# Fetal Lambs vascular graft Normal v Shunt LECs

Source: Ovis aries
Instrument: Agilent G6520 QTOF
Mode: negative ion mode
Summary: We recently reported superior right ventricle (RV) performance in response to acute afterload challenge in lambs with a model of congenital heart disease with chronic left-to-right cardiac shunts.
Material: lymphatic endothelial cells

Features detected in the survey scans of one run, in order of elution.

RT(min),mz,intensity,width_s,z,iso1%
9.74,156.990,1.4e3,55,-,-
9.76,246.981,1.2e3,28,-,-
9.77,176.994,1.3e3,26,-,-
9.77,265.151,1.1e3,8,-,-
9.77,424.838,9.5e2,12,-,-
9.77,285.101,8.8e2,13,-,-
9.79,254.900,1.5e3,82,-,-
9.79,410.832,1.4e3,10,-,-
9.79,422.842,1.0e3,13,-,-
9.81,412.820,1.1e3,7,-,-
9.81,325.184,1.0e3,44,-,-
9.81,311.170,1.0e3,7,-,-
9.81,402.796,9.3e2,24,-,-
9.82,280.235,1.0e3,16,-,-
9.84,138.869,1.3e3,241,-,-
9.84,184.961,1.1e3,25,-,-
9.84,134.987,9.4e2,16,-,-
9.86,202.988,2.1e3,36,-,-
9.86,410.826,1.4e3,10,-,-
9.86,265.147,1.3e3,53,-,-
9.86,408.838,1.1e3,13,-,-
9.86,231.090,9.8e2,8,-,-
9.86,264.932,9.6e2,19,-,-
9.87,187.006,1.4e3,31,-,-
9.87,162.982,1.2e3,4,-,-
9.87,256.900,8.9e2,15,-,-
9.89,217.071,1.6e3,25,-,-
9.89,400.794,1.3e3,27,-,-
9.89,137.034,1.2e3,15,-,-
9.89,311.167,1.1e3,39,-,-
9.89,997.013,9.5e2,90,-,-
9.89,402.789,9.2e2,14,-,-
9.91,230.995,1.2e3,7,-,-
9.91,256.896,1.1e3,16,-,-
9.92,134.875,1.7e3,113,-,-
9.92,262.946,1.4e3,17,-,-
9.92,400.800,9.7e2,26,-,-
9.92,184.965,8.9e2,9,-,-
9.96,394.844,9.9e2,56,-,-
9.97,249.975,1.3e3,43,-,-
